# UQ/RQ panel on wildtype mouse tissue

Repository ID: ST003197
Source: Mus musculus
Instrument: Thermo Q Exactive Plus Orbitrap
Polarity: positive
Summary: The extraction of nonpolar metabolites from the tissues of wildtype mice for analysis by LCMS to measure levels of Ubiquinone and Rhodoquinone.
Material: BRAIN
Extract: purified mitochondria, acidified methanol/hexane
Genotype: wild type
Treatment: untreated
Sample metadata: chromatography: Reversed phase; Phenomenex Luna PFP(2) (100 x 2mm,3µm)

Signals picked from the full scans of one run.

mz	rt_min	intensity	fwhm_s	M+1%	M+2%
840.694	4.53	7.4e5	5	64	26
778.662	4.53	5.5e5	4	-	-
752.553	4.53	4.8e5	3	70	-
754.570	4.53	4.4e5	3	51	-
730.570	4.53	3.9e5	6	50	-
817.698	4.53	3.5e5	3	-	-
702.548	4.53	2.2e5	5	-	-
834.674	4.53	1.1e7	5	26	-
822.641	4.53	6.7e6	5	48	-
802.648	4.53	4.6e6	2	45	18
776.632	4.53	2.7e6	3	49	-
658.538	4.53	1.0e6	3	55	-
862.668	4.53	9.4e5	5	53	-
926.763	4.53	4.5e5	6	-	-
839.654	4.53	4.4e5	3	-	-
606.540	4.53	3.8e5	4	-	-
832.333	4.53	3.6e5	5	41	-
805.642	4.53	2.9e5	3	-	-
684.551	4.53	2.6e5	2	63	-
732.542	4.53	2.0e5	3	-	-
757.616	4.53	1.7e5	5	-	-
607.562	4.53	1.6e5	7	-	-
706.535	4.53	1.5e5	4	-	-
830.664	4.54	6.1e5	3	40	-
789.639	4.54	2.5e5	4	-	-
759.600	4.54	1.6e5	3	-	-
691.514	4.54	1.6e5	5	-	-
824.696	4.55	4.7e6	2	55	-
846.678	4.55	3.4e6	3	59	-
607.391	4.55	1.3e6	2	46	-
644.633	4.55	5.4e5	2	42	-
876.685	4.55	4.6e5	3	58	-
624.419	4.55	4.1e5	2	-	-
686.556	4.55	3.8e5	3	52	-
652.451	4.55	3.8e5	2	-	-
624.632	4.55	3.2e5	2	33	-
744.568	4.55	2.1e5	6	67	-
758.576	4.55	2.1e5	5	-	-
798.684	4.56	1.9e6	6	46	-
854.716	4.56	4.0e5	2	-	-
700.574	4.56	3.4e5	3	59	-
680.476	4.56	3.0e5	3	-	-
603.528	4.56	2.5e5	12	-	-
714.589	4.56	2.0e5	2	69	-
660.537	4.56	1.9e5	3	-	-
642.370	4.56	1.7e5	30	-	-
705.528	4.56	1.6e5	4	-	-
869.733	4.56	1.6e5	2	-	-
679.450	4.57	1.7e5	3	-	-
618.613	4.57	1.7e5	5	-	-
604.508	4.58	7.0e5	4	40	-
611.611	4.58	5.4e5	4	-	-
639.642	4.58	2.6e5	2	-	-
937.904	4.58	1.9e5	3	-	-
820.664	4.59	1.7e6	4	49	-
850.667	4.60	3.8e6	9	53	17
767.599	4.61	4.7e5	3	52	-
866.641	4.61	4.1e5	8	55	-
614.545	4.61	2.0e5	4	49	-
961.798	4.61	1.5e5	5	67	35
647.459	4.62	9.3e5	3	46	-
939.825	4.62	4.1e5	5	68	-
860.695	4.66	2.3e5	4	61	-
838.711	4.66	1.7e5	4	-	-
924.270	4.68	5.0e5	2	87	76
679.450	4.68	1.5e5	4	-	-
623.386	4.69	1.1e6	3	41	11
696.473	4.69	1.8e5	3	50	-
752.528	4.70	3.3e5	7	32	-
906.718	4.70	1.7e5	7	65	-
701.408	4.71	2.6e6	4	46	17
762.558	4.71	5.9e5	6	52	44
722.514	4.71	3.4e5	6	47	-
837.560	4.71	2.4e5	5	45	-
975.767	4.71	2.3e5	7	67	28
663.454	4.72	1.2e8	3	46	11
680.479	4.72	3.6e7	5	47	12
708.510	4.72	1.2e7	6	50	13
736.542	4.72	5.7e6	5	52	14
607.391	4.72	3.9e6	3	41	9
685.435	4.72	2.8e6	5	45	12
812.697	4.72	2.7e6	7	50	-
794.691	4.72	9.4e5	6	60	-
663.688	4.72	7.7e5	3	46	-
663.220	4.72	7.5e5	4	51	9
792.591	4.72	6.2e5	5	52	-
663.153	4.72	2.6e5	3	50	-
663.756	4.72	2.5e5	3	47	-
680.235	4.72	2.1e5	7	54	-
806.570	4.72	2.0e5	7	58	-
807.405	4.72	1.6e5	3	54	-
750.521	4.73	1.2e6	6	51	-
726.460	4.73	5.8e5	4	47	13
836.569	4.73	3.3e5	4	-	-
776.555	4.73	1.6e5	11	52	-
732.943	4.73	1.5e5	2	-	-
731.490	4.74	6.7e5	5	51	-
834.682	4.75	2.4e6	11	51	-
832.670	4.75	4.4e5	9	-	-
614.624	4.75	2.7e5	12	40	-
796.557	4.75	2.7e5	4	-	-
820.681	4.75	1.9e5	2	-	-
679.449	4.78	6.3e5	3	-	-
821.650	4.78	3.6e5	4	-	-
816.697	4.78	1.9e5	4	48	-
690.627	4.78	1.5e5	4	48	-
836.693	4.79	5.4e5	6	36	-
822.645	4.79	3.4e5	6	42	-
815.705	4.79	1.7e5	5	-	-
646.614	4.80	1.7e6	4	49	-
628.603	4.80	1.4e6	3	45	-
620.599	4.80	1.0e6	6	48	12
602.588	4.80	9.0e5	5	43	-
668.596	4.80	4.5e5	3	48	-
642.588	4.80	2.3e5	4	43	-
734.565	4.80	2.1e5	6	-	-
833.680	4.80	1.9e5	7	-	-
806.555	4.80	1.8e5	23	63	-
864.680	4.80	1.5e5	10	-	-
616.564	4.81	9.9e5	3	39	8
816.652	4.85	4.0e5	3	62	-
799.623	4.85	3.7e5	2	-	-
764.643	4.88	2.4e5	4	53	-
790.660	4.88	2.3e5	3	52	-
634.615	4.93	5.1e5	6	48	-
616.603	4.93	3.7e5	6	45	17
613.618	4.93	1.5e5	11	-	-
602.575	4.94	2.0e5	4	-	-
998.290	4.95	3.3e5	3	77	-
660.617	4.95	1.9e5	5	51	18
608.600	4.96	5.2e5	6	47	-
638.663	4.96	1.6e5	15	44	-
610.627	4.97	8.7e5	15	39	-
917.659	4.98	3.7e5	3	63	24
912.707	4.98	3.1e5	3	67	-
610.185	5.03	4.9e6	4	60	45
670.611	5.03	1.3e6	4	50	11
796.577	5.03	2.7e5	41	-	-
648.630	5.04	7.3e6	5	47	11
630.619	5.04	5.0e6	6	47	13
603.521	5.04	2.9e5	16	-	-
685.391	5.04	2.7e5	28	-	-
614.626	5.04	2.6e5	102	-	-
613.617	5.04	2.1e5	12	-	-
616.589	5.04	2.0e5	4	43	-
740.643	5.06	2.3e5	6	52	14
771.610	5.06	2.2e5	6	-	-
772.622	5.06	1.6e5	5	-	-
745.595	5.06	1.5e5	5	-	-
766.657	5.07	3.9e5	5	53	-
792.676	5.07	3.4e5	5	53	-
797.618	5.07	2.3e5	5	-	-
828.669	5.08	2.6e5	3	62	-
622.615	5.09	7.9e5	6	48	12
604.606	5.09	6.3e5	6	42	-
606.618	5.15	1.6e5	6	38	-
662.647	5.19	2.0e5	6	-	-
824.656	5.23	3.9e5	4	66	-
636.631	5.25	5.8e5	7	48	-
618.620	5.25	4.3e5	7	43	-
639.662	5.30	1.5e5	13	-	-
615.579	5.35	1.0e6	13	45	10
638.658	5.35	3.5e5	13	-	-
684.204	5.39	2.7e6	4	67	53
634.649	5.41	2.3e5	6	41	-
838.670	5.41	2.2e5	4	72	-
650.646	5.43	5.1e5	7	50	-
794.616	5.43	2.5e5	4	50	-
793.611	5.43	1.7e5	4	-	-
632.636	5.44	4.3e5	9	49	-
628.375	5.44	3.0e5	4	38	10
895.735	5.44	1.8e5	7	89	49
869.723	5.44	1.7e5	6	63	-
904.763	5.45	1.9e5	5	57	-
608.637	5.46	2.0e5	4	40	-
699.597	5.48	6.6e5	5	48	15
721.581	5.48	1.8e5	5	29	13
968.772	5.51	8.6e5	4	72	28
973.737	5.51	2.0e5	5	66	30
685.390	5.51	1.9e5	91	-	-
833.577	5.61	2.3e5	6	71	40
812.657	5.62	7.4e5	7	61	21
817.610	5.63	5.0e5	4	67	22
795.630	5.63	4.9e5	7	70	-
892.710	5.70	1.7e5	4	-	-
944.771	5.73	3.8e5	4	66	29
893.716	5.73	2.6e5	7	68	-
871.741	5.74	1.8e5	6	62	21
888.770	5.74	1.5e5	7	57	-
920.772	5.92	1.9e5	7	89	61
906.733	5.93	3.4e5	5	66	-
862.681	5.98	2.6e5	6	44	-
861.678	5.98	2.0e5	6	-	-
980.279	5.99	1.5e5	38	92	-
896.766	6.01	2.8e5	9	62	-
870.750	6.05	2.1e5	10	61	-
758.223	6.06	1.6e6	7	74	61
972.803	6.14	2.2e5	5	71	30
863.692	6.26	2.0e5	8	70	24
885.674	6.27	2.0e5	6	67	24
